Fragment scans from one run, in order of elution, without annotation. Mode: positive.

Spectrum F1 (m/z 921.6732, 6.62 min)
peak 123.0891 / 1
peak 184.0504 / 2
peak 185.1111 / 1
peak 337.2633 / 2
peak 437.1935 / 2
peak 438.1836 / 1
peak 507.3584 / 2
peak 508.3677 / 1
peak 589.4787 / 1
peak 605.4805 / 1
peak 629.5045 / 1
peak 635.4874 / 1
peak 802.5433 / 1
peak 803.5533 / 1
peak 859.6643 / 2
peak 885.6567 / 1
peak 903.6595 / 5
peak 904.6569 / 4
peak 917.7637 / 1
peak 918.6489 / 2
peak 919.6624 / 4
peak 921.6718 / 100

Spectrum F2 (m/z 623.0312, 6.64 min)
peak 289.9315 / 8
peak 291.9280 / 4
peak 331.9420 / 8
peak 351.9465 / 6
peak 393.9617 / 13
peak 413.9685 / 11
peak 415.9656 / 7
peak 455.9823 / 15
peak 457.9799 / 5
peak 475.9885 / 23
peak 477.9856 / 36
peak 540.0029 / 83
peak 541.0040 / 8
peak 558.0137 / 31
peak 623.0313 / 100

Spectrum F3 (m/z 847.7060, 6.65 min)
peak 121.0752 / 1
peak 149.1087 / 2
peak 161.1082 / 1
peak 176.0399 / 1
peak 184.0529 / 8
peak 203.1189 / 1
peak 231.1927 / 1
peak 276.1913 / 1
peak 365.0935 / 1
peak 436.3162 / 1
peak 437.1828 / 2
peak 507.3582 / 3
peak 508.3607 / 1
peak 521.3690 / 1
peak 798.5863 / 1
peak 844.5447 / 2
peak 845.4881 / 2
peak 845.5795 / 1
peak 845.6885 / 5
peak 847.7061 / 100

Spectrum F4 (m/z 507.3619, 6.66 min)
peak 109.0730 / 3
peak 121.0326 / 2
peak 165.0294 / 2
peak 184.9586 / 2
peak 195.0789 / 16
peak 196.0866 / 2
peak 229.1286 / 4
peak 249.0898 / 2
peak 251.1104 / 8
peak 252.1137 / 2
peak 283.2704 / 2
peak 313.2646 / 6
peak 314.2634 / 2
peak 365.0927 / 4
peak 448.3119 / 2
peak 464.1984 / 2
peak 465.3326 / 5
peak 504.3960 / 2
peak 505.3779 / 2
peak 507.3611 / 100

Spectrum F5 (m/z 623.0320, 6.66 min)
peak 289.9285 / 6
peak 291.9266 / 5
peak 331.9439 / 11
peak 351.9492 / 6
peak 393.9632 / 17
peak 413.9701 / 8
peak 415.9653 / 11
peak 455.9820 / 15
peak 475.9877 / 14
peak 477.9838 / 38
peak 478.9840 / 4
peak 540.0037 / 79
peak 541.0084 / 9
peak 558.0137 / 26
peak 620.4118 / 8
peak 620.9094 / 5
peak 621.4078 / 5
peak 623.0309 / 100

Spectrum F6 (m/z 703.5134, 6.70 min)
peak 97.0731 / 3
peak 121.0730 / 3
peak 195.0742 / 4
peak 262.2322 / 3
peak 276.2541 / 12
peak 337.2582 / 4
peak 338.2653 / 3
peak 340.2794 / 3
peak 365.1038 / 4
peak 367.2369 / 15
peak 368.2293 / 3
peak 423.2682 / 6
peak 424.2688 / 3
peak 449.2419 / 3
peak 502.4520 / 3
peak 503.4612 / 3
peak 561.4915 / 3
peak 602.5272 / 4
peak 682.5208 / 4
peak 700.4895 / 4
peak 701.4994 / 12
peak 703.5117 / 100

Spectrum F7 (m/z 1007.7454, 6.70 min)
peak 135.0897 / 1
peak 137.1054 / 1
peak 161.1079 / 1
peak 203.1620 / 1
peak 415.2914 / 1
peak 599.5081 / 2
peak 600.5098 / 2
peak 842.4598 / 1
peak 943.6541 / 1
peak 989.7106 / 1
peak 989.7605 / 3
peak 990.7407 / 2
peak 992.7366 / 1
peak 1004.7571 / 1
peak 1007.7466 / 100

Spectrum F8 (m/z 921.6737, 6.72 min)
peak 184.0506 / 2
peak 305.9692 / 2
peak 337.2588 / 3
peak 365.0986 / 2
peak 611.4579 / 1
peak 715.4339 / 2
peak 802.4801 / 2
peak 803.4758 / 2
peak 803.5261 / 1
peak 859.6678 / 2
peak 903.6625 / 8
peak 904.6655 / 4
peak 905.6852 / 1
peak 918.4679 / 2
peak 919.6378 / 3
peak 921.6726 / 100

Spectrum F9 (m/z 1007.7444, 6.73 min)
peak 149.1082 / 1
peak 365.0871 / 1
peak 829.6917 / 1
peak 841.3651 / 1
peak 946.7432 / 2
peak 989.7299 / 4
peak 990.7441 / 2
peak 1004.6958 / 2
peak 1007.7454 / 100

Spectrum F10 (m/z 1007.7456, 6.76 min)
peak 109.0722 / 2
peak 137.1091 / 1
peak 184.0491 / 2
peak 365.1029 / 2
peak 573.4955 / 1
peak 707.5052 / 1
peak 989.7291 / 8
peak 990.7463 / 1
peak 991.7253 / 1
peak 1005.6635 / 1
peak 1007.7434 / 100

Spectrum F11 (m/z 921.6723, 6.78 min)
peak 146.9778 / 1
peak 175.1256 / 1
peak 177.1422 / 2
peak 365.0951 / 1
peak 437.1836 / 1
peak 715.4415 / 2
peak 860.6744 / 1
peak 903.6451 / 7
peak 904.6664 / 6
peak 919.6310 / 2
peak 921.6703 / 100

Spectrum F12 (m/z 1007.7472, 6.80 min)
peak 93.0402 / 1
peak 163.1252 / 1
peak 184.0465 / 1
peak 251.1195 / 2
peak 292.1841 / 1
peak 793.6810 / 1
peak 886.6546 / 2
peak 943.6439 / 1
peak 944.6534 / 1
peak 989.7336 / 5
peak 990.7397 / 2
peak 1005.2519 / 1
peak 1005.7415 / 2
peak 1007.7473 / 100

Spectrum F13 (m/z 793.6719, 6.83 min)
peak 184.0526 / 4
peak 207.9814 / 1
peak 793.6718 / 100

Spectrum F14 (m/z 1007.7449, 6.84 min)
peak 165.0654 / 2
peak 169.0694 / 1
peak 235.0387 / 2
peak 489.3499 / 2
peak 793.6686 / 5
peak 794.6702 / 3
peak 868.6411 / 1
peak 886.6721 / 2
peak 944.6585 / 2
peak 989.7366 / 4
peak 990.7389 / 3
peak 1005.7266 / 2
peak 1007.7458 / 100

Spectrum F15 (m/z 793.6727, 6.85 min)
peak 184.0522 / 8
peak 207.9786 / 2
peak 595.4719 / 1
peak 611.4694 / 1
peak 793.6721 / 100

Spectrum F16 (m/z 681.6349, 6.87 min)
peak 95.0555 / 4
peak 109.0727 / 6
peak 133.0590 / 9
peak 177.0925 / 4
peak 229.1765 / 5
peak 367.2375 / 10
peak 423.2676 / 7
peak 679.5135 / 100

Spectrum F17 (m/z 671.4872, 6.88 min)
peak 81.0402 / 2
peak 109.0729 / 3
peak 119.0570 / 2
peak 150.1100 / 2
peak 239.2189 / 2
peak 249.0991 / 2
peak 311.2511 / 1
peak 313.2594 / 4
peak 335.2088 / 14
peak 336.2159 / 3
peak 337.2197 / 2
peak 337.2618 / 3
peak 391.2362 / 5
peak 412.2417 / 2
peak 507.4009 / 6
peak 508.4062 / 2
peak 543.3683 / 2
peak 575.5096 / 6
peak 668.4412 / 3
peak 669.3012 / 2
peak 669.4723 / 7
peak 671.4863 / 100

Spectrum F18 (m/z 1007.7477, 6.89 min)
peak 163.1252 / 2
peak 599.5040 / 2
peak 671.4885 / 3
peak 679.5195 / 1
peak 736.5381 / 2
peak 841.3785 / 2
peak 927.7341 / 2
peak 943.6581 / 1
peak 989.7368 / 4
peak 990.7361 / 3
peak 991.7497 / 2
peak 1007.7452 / 100

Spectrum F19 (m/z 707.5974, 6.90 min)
peak 95.0569 / 1
peak 99.0510 / 1
peak 109.0719 / 1
peak 223.0441 / 1
peak 227.1087 / 1
peak 284.9952 / 1
peak 301.0453 / 1
peak 355.0595 / 1
peak 355.1367 / 1
peak 357.0557 / 1
peak 365.0908 / 1
peak 367.2363 / 2
peak 467.3658 / 1
peak 491.3798 / 1
peak 507.4005 / 1
peak 551.3195 / 1
peak 552.3320 / 1
peak 607.3926 / 1
peak 613.4774 / 1
peak 704.4851 / 1
peak 705.5254 / 4
peak 707.5974 / 100

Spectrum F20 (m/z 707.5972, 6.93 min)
peak 123.0931 / 1
peak 184.8698 / 1
peak 223.0434 / 1
peak 225.0253 / 1
peak 301.0452 / 1
peak 337.2609 / 1
peak 351.2500 / 1
peak 357.0601 / 1
peak 358.0575 / 1
peak 359.0166 / 1
peak 365.0951 / 1
peak 467.3720 / 1
peak 507.4035 / 1
peak 531.3974 / 2
peak 532.4058 / 1
peak 607.3980 / 1
peak 613.4819 / 1
peak 663.4564 / 1
peak 704.5249 / 1
peak 705.5215 / 3
peak 707.5977 / 100

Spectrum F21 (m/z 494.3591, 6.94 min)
peak 206.0615 / 1
peak 216.0837 / 4
peak 217.0856 / 1
peak 242.1011 / 1
peak 246.0963 / 2
peak 260.1138 / 3
peak 261.1154 / 1
peak 274.1286 / 3
peak 288.1446 / 1
peak 330.1965 / 1
peak 368.2131 / 2
peak 369.2183 / 3
peak 370.2284 / 7
peak 371.2311 / 2
peak 406.2676 / 2
peak 410.2629 / 2
peak 424.2796 / 12
peak 425.2809 / 4
peak 426.2838 / 1
peak 476.3489 / 7
peak 477.3521 / 3
peak 494.3589 / 100

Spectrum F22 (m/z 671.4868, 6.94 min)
peak 163.1250 / 1
peak 175.1231 / 1
peak 251.1100 / 1
peak 311.1320 / 1
peak 313.2636 / 1
peak 335.2081 / 14
peak 336.2125 / 3
peak 337.2605 / 3
peak 391.2358 / 6
peak 392.2389 / 2
peak 393.2436 / 1
peak 467.3699 / 1
peak 468.3783 / 1
peak 531.3567 / 1
peak 557.3892 / 1
peak 571.3950 / 1
peak 575.5014 / 1
peak 576.5085 / 2
peak 669.3431 / 1
peak 669.4100 / 1
peak 669.4716 / 4
peak 671.4863 / 100

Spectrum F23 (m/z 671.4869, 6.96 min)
peak 69.0350 / 1
peak 95.0559 / 2
peak 202.0253 / 1
peak 239.2200 / 2
peak 245.1327 / 2
peak 319.2199 / 2
peak 333.1917 / 4
peak 335.2096 / 16
peak 336.2187 / 2
peak 337.2252 / 2
peak 337.2634 / 4
peak 338.2669 / 2
peak 365.0935 / 2
peak 391.2383 / 7
peak 393.2535 / 2
peak 531.3613 / 2
peak 571.4083 / 2
peak 575.5060 / 4
peak 576.5042 / 4
peak 606.5189 / 2
peak 669.4723 / 19
peak 671.4886 / 100

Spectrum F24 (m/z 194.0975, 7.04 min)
peak 79.0237 / 5
peak 95.0207 / 8
peak 103.0277 / 14
peak 105.0408 / 100
peak 106.0485 / 13
peak 107.0209 / 7
peak 121.0565 / 7
peak 134.0707 / 8
peak 135.0176 / 7

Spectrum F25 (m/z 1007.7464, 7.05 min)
peak 132.0747 / 2
peak 327.9009 / 2
peak 750.5488 / 6
peak 751.5359 / 3
peak 822.6251 / 2
peak 943.6447 / 2
peak 989.7458 / 6
peak 990.7436 / 4
peak 1005.7156 / 2
peak 1007.7448 / 100

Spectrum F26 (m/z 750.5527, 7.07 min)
peak 496.3159 / 1
peak 750.5523 / 100

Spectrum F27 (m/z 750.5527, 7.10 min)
peak 496.3184 / 1
peak 750.5526 / 100

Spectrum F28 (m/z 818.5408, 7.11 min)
peak 276.2545 / 12
peak 368.3035 / 4
peak 530.4894 / 5
peak 548.4984 / 6
peak 710.5562 / 6
peak 750.5532 / 100
peak 751.5559 / 43
peak 752.5643 / 13

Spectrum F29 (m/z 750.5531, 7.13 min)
peak 496.3236 / 1
peak 750.5527 / 100

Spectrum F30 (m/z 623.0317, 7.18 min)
peak 125.9647 / 4
peak 274.9183 / 4
peak 289.9330 / 6
peak 290.9133 / 5
peak 331.9456 / 7
peak 351.9506 / 7
peak 373.9557 / 5
peak 393.9607 / 19
peak 395.9578 / 6
peak 413.9702 / 15
peak 415.9637 / 15
peak 455.9836 / 20
peak 475.9888 / 21
peak 477.9848 / 35
peak 540.0037 / 100
peak 541.0076 / 6
peak 558.0126 / 28
peak 623.0327 / 97

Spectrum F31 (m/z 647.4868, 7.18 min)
peak 137.0330 / 2
peak 164.9122 / 1
peak 204.0583 / 1
peak 277.2050 / 2
peak 313.2637 / 3
peak 335.2101 / 11
peak 336.2116 / 5
peak 337.2375 / 1
peak 337.2645 / 1
peak 391.2369 / 9
peak 393.2546 / 1
peak 533.3818 / 1
peak 645.4788 / 11
peak 647.4861 / 100

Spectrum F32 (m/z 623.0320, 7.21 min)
peak 289.9300 / 4
peak 331.9414 / 6
peak 351.9487 / 6
peak 393.9627 / 19
peak 413.9710 / 15
peak 415.9637 / 13
peak 455.9826 / 15
peak 475.9911 / 16
peak 477.9837 / 37
peak 478.9851 / 5
peak 540.0027 / 88
peak 541.0046 / 8
peak 558.0139 / 27
peak 623.0299 / 100

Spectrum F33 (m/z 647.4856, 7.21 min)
peak 121.0739 / 4
peak 184.9572 / 6
peak 243.1952 / 4
peak 261.2051 / 7
peak 313.2658 / 5
peak 333.1914 / 10
peak 334.1996 / 4
peak 335.2089 / 20
peak 335.2540 / 3
peak 336.2193 / 3
peak 337.2642 / 14
peak 341.2013 / 4
peak 365.0962 / 5
peak 389.2237 / 7
peak 391.2364 / 8
peak 507.3605 / 4
peak 508.3662 / 4
peak 587.5015 / 4
peak 587.5590 / 4
peak 645.3935 / 6
peak 645.4712 / 65
peak 647.4864 / 100

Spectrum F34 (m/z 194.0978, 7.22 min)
peak 77.0013 / 4
peak 95.0200 / 8
peak 103.0249 / 24
peak 105.0414 / 100
peak 106.0430 / 11
peak 150.0758 / 4
peak 163.0642 / 4

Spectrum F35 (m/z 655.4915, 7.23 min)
peak 301.2012 / 2
peak 319.2115 / 9
peak 320.2176 / 1
peak 335.2481 / 1
peak 337.2635 / 5
peak 338.2684 / 1
peak 339.2792 / 1
peak 359.2441 / 1
peak 375.2442 / 4
peak 376.2447 / 2
peak 486.2931 / 1
peak 615.4979 / 1
peak 637.4718 / 1
peak 653.4210 / 1
peak 653.4836 / 1
peak 655.4905 / 100

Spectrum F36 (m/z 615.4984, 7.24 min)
peak 109.0713 / 6
peak 119.0602 / 7
peak 121.0741 / 5
peak 135.0932 / 6
peak 145.0784 / 6
peak 149.1098 / 11
peak 159.0938 / 7
peak 175.1304 / 6
peak 181.0671 / 6
peak 187.1260 / 6
peak 189.1438 / 7
peak 295.2136 / 7
peak 297.2253 / 5
peak 337.2641 / 10
peak 371.3237 / 6
peak 489.3886 / 6
peak 523.4557 / 9
peak 531.4034 / 7
peak 541.4648 / 6
peak 597.4967 / 12
peak 598.4930 / 9
peak 615.4951 / 100

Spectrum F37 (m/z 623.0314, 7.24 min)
peak 287.9374 / 4
peak 331.9436 / 10
peak 351.9511 / 7
peak 353.9467 / 5
peak 393.9634 / 15
peak 395.9603 / 4
peak 413.9681 / 10
peak 415.9633 / 12
peak 455.9801 / 12
peak 457.9740 / 7
peak 475.9859 / 16
peak 477.9854 / 29
peak 540.0028 / 76
peak 541.0063 / 6
peak 558.0164 / 22
peak 623.0309 / 100

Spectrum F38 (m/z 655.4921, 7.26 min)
peak 109.0740 / 1
peak 123.0922 / 2
peak 149.1046 / 2
peak 161.1165 / 2
peak 179.1203 / 1
peak 192.9858 / 2
peak 251.9218 / 2
peak 281.2813 / 2
peak 299.2258 / 1
peak 303.2260 / 5
peak 304.2314 / 2
peak 317.2023 / 3
peak 319.2096 / 7
peak 323.1655 / 1
peak 327.3265 / 2
peak 337.2592 / 4
peak 339.1826 / 1
peak 373.2151 / 2
peak 375.2400 / 6
peak 486.2810 / 1
peak 653.4758 / 24
peak 655.4921 / 100

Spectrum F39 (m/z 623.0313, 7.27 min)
peak 287.9344 / 5
peak 331.9430 / 10
peak 351.9502 / 8
peak 393.9648 / 14
peak 413.9687 / 11
peak 415.9645 / 11
peak 455.9811 / 23
peak 475.9892 / 20
peak 477.9856 / 31
peak 540.0037 / 100
peak 541.0119 / 8
peak 558.0162 / 36
peak 623.0325 / 96

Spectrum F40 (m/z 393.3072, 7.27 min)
peak 183.0966 / 4
peak 197.1152 / 4
peak 209.1120 / 6
peak 224.1370 / 4
peak 241.1413 / 7
peak 253.1431 / 21
peak 254.1477 / 4
peak 267.1590 / 7
peak 268.1672 / 100
peak 269.1714 / 22
peak 335.2621 / 4
peak 393.3071 / 69

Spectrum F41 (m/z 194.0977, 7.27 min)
peak 77.0067 / 16
peak 79.0232 / 10
peak 103.0261 / 17
peak 105.0181 / 8
peak 105.0412 / 100
peak 121.0498 / 6
peak 134.0484 / 5
peak 134.0721 / 7
peak 149.0866 / 9

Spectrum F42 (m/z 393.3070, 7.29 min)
peak 183.0955 / 5
peak 211.1301 / 4
peak 215.1242 / 5
peak 224.1375 / 5
peak 241.1419 / 5
peak 253.1430 / 13
peak 254.1471 / 6
peak 267.1582 / 8
peak 268.1677 / 100
peak 269.1715 / 25
peak 393.3064 / 59

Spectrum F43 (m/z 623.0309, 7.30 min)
peak 290.9116 / 4
peak 311.9370 / 4
peak 331.9456 / 6
peak 351.9500 / 6
peak 393.9628 / 16
peak 413.9666 / 7
peak 415.9687 / 10
peak 455.9818 / 16
peak 457.9738 / 5
peak 475.9881 / 15
peak 477.9834 / 30
peak 540.0031 / 76
peak 541.0056 / 10
peak 558.0139 / 25
peak 623.0304 / 100

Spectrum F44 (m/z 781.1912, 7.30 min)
peak 146.9575 / 12
peak 184.0537 / 15
peak 184.8753 / 6
peak 237.0960 / 7
peak 299.0452 / 6
peak 343.2056 / 5
peak 355.0634 / 5
peak 357.0616 / 12
peak 360.0155 / 7
peak 393.3121 / 12
peak 394.3132 / 6
peak 495.2474 / 7
peak 597.4843 / 10
peak 598.4828 / 7
peak 663.4543 / 6
peak 759.6039 / 18
peak 777.5774 / 10
peak 778.6180 / 10
peak 779.4543 / 12
peak 781.1931 / 100

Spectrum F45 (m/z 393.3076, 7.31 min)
peak 183.0968 / 4
peak 197.1137 / 4
peak 199.0931 / 4
peak 215.1237 / 4
peak 224.1384 / 6
peak 241.1409 / 4
peak 253.1429 / 20
peak 254.1473 / 4
peak 267.1594 / 6
peak 268.1675 / 100
peak 269.1719 / 22
peak 393.3074 / 51

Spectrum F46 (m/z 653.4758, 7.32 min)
peak 119.0570 / 1
peak 176.0440 / 1
peak 282.2643 / 2
peak 299.2910 / 2
peak 310.3000 / 1
peak 317.1976 / 33
peak 318.2011 / 8
peak 319.2043 / 2
peak 337.2625 / 3
peak 373.2258 / 9
peak 374.2306 / 3
peak 650.4558 / 2
peak 653.4763 / 100

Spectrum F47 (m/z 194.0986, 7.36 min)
peak 77.0049 / 13
peak 79.0240 / 18
peak 103.0250 / 17
peak 105.0417 / 100
peak 106.0459 / 11
peak 107.0226 / 6
peak 135.0152 / 5

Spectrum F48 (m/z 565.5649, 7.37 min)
peak 281.2808 / 17
peak 282.2657 / 91
peak 283.2689 / 24
peak 299.2926 / 23
peak 300.2945 / 5
peak 309.3141 / 19
peak 310.2999 / 100
peak 311.3017 / 25
peak 327.3266 / 25
peak 328.3288 / 8
peak 565.5616 / 8

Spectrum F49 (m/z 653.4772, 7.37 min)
peak 162.0240 / 3
peak 176.0465 / 3
peak 194.9931 / 3
peak 237.0922 / 2
peak 281.2809 / 4
peak 282.2634 / 6
peak 299.2940 / 7
peak 310.2953 / 8
peak 311.2897 / 3
peak 317.1969 / 27
peak 318.2081 / 3
peak 319.2076 / 2
peak 327.3236 / 6
peak 337.2701 / 3
peak 365.0999 / 3
peak 373.2242 / 8
peak 484.3033 / 2
peak 565.5622 / 6
peak 650.4771 / 3
peak 651.3737 / 4
peak 653.4759 / 100

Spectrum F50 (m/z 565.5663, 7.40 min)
peak 281.2812 / 17
peak 282.2652 / 90
peak 283.2705 / 21
peak 299.2935 / 17
peak 300.2965 / 5
peak 309.3150 / 18
peak 310.2996 / 100
peak 311.3019 / 24
peak 327.3269 / 20
peak 328.3282 / 7
peak 565.5661 / 8

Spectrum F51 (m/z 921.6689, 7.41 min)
peak 459.2118 / 2
peak 576.5118 / 3
peak 587.5432 / 4
peak 751.5483 / 3
peak 859.6766 / 2
peak 903.6724 / 6
peak 904.6584 / 4
peak 921.6742 / 100

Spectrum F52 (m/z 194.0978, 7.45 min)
peak 77.0022 / 5
peak 79.0222 / 11
peak 95.0175 / 5
peak 103.0251 / 30
peak 105.0410 / 100
peak 106.0434 / 7
peak 107.0211 / 8

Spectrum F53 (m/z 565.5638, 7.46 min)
peak 281.2817 / 14
peak 282.2663 / 89
peak 283.2682 / 18
peak 299.2909 / 18
peak 300.2977 / 7
peak 309.3144 / 23
peak 310.2979 / 100
peak 311.2998 / 15
peak 327.3246 / 26
peak 328.3286 / 5
peak 563.3684 / 5
peak 565.5690 / 7

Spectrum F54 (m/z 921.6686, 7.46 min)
peak 176.0458 / 2
peak 283.1077 / 2
peak 903.6638 / 8
peak 904.6561 / 3
peak 919.6561 / 3
peak 921.6700 / 100

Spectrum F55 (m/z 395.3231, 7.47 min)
peak 143.0632 / 7
peak 155.0614 / 5
peak 157.0772 / 6
peak 159.0576 / 7
peak 169.0779 / 9
peak 170.0884 / 8
peak 171.0952 / 12
peak 173.0739 / 13
peak 183.0946 / 8
peak 185.1131 / 9
peak 197.1117 / 9
peak 199.0913 / 10
peak 211.1281 / 5
peak 213.1097 / 7
peak 214.1141 / 11
peak 227.1211 / 6
peak 228.1328 / 8
peak 241.1446 / 9
peak 253.1458 / 8
peak 268.1670 / 9
peak 269.1681 / 7
peak 395.3232 / 100

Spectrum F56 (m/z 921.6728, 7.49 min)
peak 632.5004 / 3
peak 760.6154 / 3
peak 903.6707 / 6
peak 904.6637 / 4
peak 919.6470 / 3
peak 921.6720 / 100

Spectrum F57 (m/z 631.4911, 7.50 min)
peak 121.0359 / 2
peak 123.0166 / 2
peak 153.0293 / 3
peak 154.0616 / 2
peak 175.0153 / 3
peak 176.0100 / 2
peak 218.0600 / 3
peak 247.1871 / 2
peak 284.8115 / 3
peak 301.1992 / 2
peak 313.2596 / 5
peak 317.1982 / 2
peak 319.2131 / 10
peak 320.2131 / 3
peak 365.0953 / 6
peak 375.2415 / 7
peak 376.2481 / 3
peak 628.5465 / 2
peak 628.9118 / 2
peak 629.4722 / 10
peak 629.5482 / 4
peak 631.4917 / 100

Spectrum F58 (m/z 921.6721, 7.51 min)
peak 778.5854 / 5
peak 780.5978 / 2
peak 903.6530 / 7
peak 919.6573 / 4
peak 921.6687 / 100

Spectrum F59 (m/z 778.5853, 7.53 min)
peak 184.0524 / 1
peak 365.0959 / 1
peak 496.3244 / 1
peak 498.3706 / 1
peak 758.5859 / 1
peak 759.5947 / 1
peak 775.5812 / 1
peak 775.6711 / 1
peak 776.6504 / 1
peak 778.5856 / 100

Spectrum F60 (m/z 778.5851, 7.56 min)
peak 184.0509 / 1
peak 496.3186 / 1
peak 775.6636 / 1
peak 778.5848 / 100

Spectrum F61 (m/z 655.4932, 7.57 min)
peak 145.0374 / 1
peak 176.0043 / 1
peak 192.9864 / 2
peak 200.9559 / 1
peak 205.0516 / 1
peak 235.0401 / 2
peak 277.2100 / 1
peak 282.2681 / 1
peak 319.2129 / 16
peak 320.2142 / 3
peak 337.2601 / 4
peak 375.2431 / 5
peak 376.2425 / 1
peak 653.3302 / 3
peak 653.4152 / 4
peak 653.4745 / 3
peak 653.5375 / 1
peak 655.4913 / 100

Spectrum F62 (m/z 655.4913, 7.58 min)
peak 122.0693 / 1
peak 123.0167 / 1
peak 150.9550 / 1
peak 179.0467 / 1
peak 200.9570 / 1
peak 211.0784 / 1
peak 265.0834 / 1
peak 299.2975 / 1
peak 310.2975 / 2
peak 317.1944 / 1
peak 319.2124 / 19
peak 320.2154 / 3
peak 337.2628 / 5
peak 339.1805 / 2
peak 365.0964 / 2
peak 375.2403 / 11
peak 376.2427 / 3
peak 615.4960 / 1
peak 653.3480 / 1
peak 653.4273 / 3
peak 653.5438 / 1
peak 655.4899 / 100

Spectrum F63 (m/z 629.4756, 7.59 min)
peak 137.0304 / 4
peak 175.0132 / 5
peak 176.9921 / 3
peak 282.2670 / 6
peak 313.2627 / 4
peak 314.2622 / 3
peak 317.1976 / 29
peak 318.1992 / 11
peak 326.7622 / 3
peak 337.2598 / 3
peak 365.1034 / 3
peak 373.2238 / 11
peak 374.2318 / 4
peak 627.4905 / 2
peak 627.5306 / 2
peak 629.4744 / 100

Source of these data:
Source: Gymnopilus ventricosus
Acquired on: impact HD
This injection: setting: wild collected, mushroom festival, rural; extract: methanol; material: mushroom fruiting body tissue
Study: Mount Pisgah Mushrooms 2019 Samples
Tags: Mushrooms, Mount Pisgah
